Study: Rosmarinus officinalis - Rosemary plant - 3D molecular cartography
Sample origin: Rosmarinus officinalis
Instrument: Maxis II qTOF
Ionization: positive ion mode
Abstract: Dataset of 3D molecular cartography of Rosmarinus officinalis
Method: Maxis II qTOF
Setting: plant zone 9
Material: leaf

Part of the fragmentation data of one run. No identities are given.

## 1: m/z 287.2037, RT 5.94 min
m/e: 123.0437, 149.0585, 161.0610, 163.0757, 165.0903, 171.0811, 175.0743, 185.0934, 189.0904, 191.1067, 203.1053, 205.1231, 217.1219, 227.1396, 231.1382, 245.1535, 269.1906, 287.2002
relative abundance: 4, 16, 4, 18, 7, 4, 16, 4, 6, 74, 6, 69, 59, 5, 11, 55, 5, 100

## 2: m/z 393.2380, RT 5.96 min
m/e: 191.1071, 217.1191, 219.0873, 226.0922, 227.0849, 229.0664, 235.0954, 245.1548, 267.1226, 276.1321, 287.1995, 315.1756, 316.1901, 324.1759, 324.6910, 333.2075, 338.1830, 361.1804
relative abundance: 36, 22, 14, 17, 12, 12, 13, 23, 22, 36, 78, 29, 12, 12, 27, 33, 100, 61

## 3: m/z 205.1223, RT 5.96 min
m/e: 83.0461, 95.0879, 118.0669, 121.0989, 123.0918, 149.1479, 163.0764, 164.0834, 205.1222
relative abundance: 11, 14, 3, 24, 14, 12, 37, 13, 100

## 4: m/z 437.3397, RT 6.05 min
m/e: 79.0745, 119.9250, 135.1210, 147.1175, 159.1185, 175.1419, 177.1682, 187.1466, 189.1635, 191.1812, 203.1747, 204.1794, 233.1547, 235.1792, 299.2014, 363.1577, 391.3295, 437.3366
relative abundance: 7, 9, 9, 18, 20, 9, 8, 19, 21, 31, 33, 8, 9, 14, 8, 11, 17, 100

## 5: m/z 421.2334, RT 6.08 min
m/e: 107.0870, 121.1016, 211.1553, 241.0865, 251.1786, 321.1439
relative abundance: 59, 80, 16, 71, 84, 100

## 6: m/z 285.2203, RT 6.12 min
m/e: 97.1050, 109.1024, 133.0685, 145.0685, 147.0771, 159.0802, 161.0942, 175.1104, 175.8536, 185.1312, 187.1083, 189.1297, 201.1268, 201.1548, 215.1465, 285.2241
relative abundance: 10, 9, 17, 9, 4, 6, 14, 61, 4, 6, 17, 56, 32, 9, 7, 100

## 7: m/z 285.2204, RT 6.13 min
m/e: 97.0990, 133.0726, 147.0756, 159.0725, 173.0936, 175.1114, 175.1476, 189.1258, 200.0818, 201.1264, 203.1404, 204.0266, 209.0922, 225.0703, 225.1120, 270.1510, 285.2227
relative abundance: 66, 19, 40, 19, 15, 76, 18, 16, 21, 20, 62, 11, 19, 22, 21, 13, 100

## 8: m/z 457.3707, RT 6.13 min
m/e: 99.0797, 139.0737, 149.1382, 189.1695, 203.1911, 235.1692, 245.1816, 257.2327, 281.2146, 297.2111, 309.2330, 357.2878, 375.3020, 457.3681
relative abundance: 8, 12, 10, 13, 18, 10, 11, 8, 11, 4, 8, 10, 11, 100

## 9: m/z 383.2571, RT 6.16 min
m/e: 95.0886, 121.0666, 145.0674, 157.1029, 171.1133, 173.0941, 175.1164, 187.1568, 189.1242, 197.1279, 199.1150, 215.1397, 223.1490, 241.1598, 241.1935, 265.1909, 283.2047, 383.2601
relative abundance: 4, 5, 4, 4, 5, 8, 10, 5, 14, 4, 4, 15, 5, 11, 5, 4, 100, 91

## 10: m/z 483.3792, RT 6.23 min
m/e: 93.0670, 137.1321, 368.0959, 398.2566, 401.1301, 483.3830
relative abundance: 8, 14, 12, 12, 8, 100

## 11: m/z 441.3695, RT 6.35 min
m/e: 123.0827, 133.1007, 135.1194, 145.0979, 148.1175, 160.9052, 161.1279, 173.1308, 175.1477, 187.1539, 189.1718, 191.1826, 205.1572, 233.1882, 237.1697, 257.2225, 423.3619, 441.3652
relative abundance: 14, 23, 22, 25, 11, 12, 16, 22, 15, 11, 13, 21, 19, 11, 17, 12, 77, 100

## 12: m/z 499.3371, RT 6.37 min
m/e: 165.0776, 281.1039, 284.1151, 289.1771, 314.2375, 338.2774, 411.3188, 435.3260, 467.3431, 467.3728, 481.3228
relative abundance: 55, 48, 65, 51, 27, 14, 31, 73, 100, 90, 49
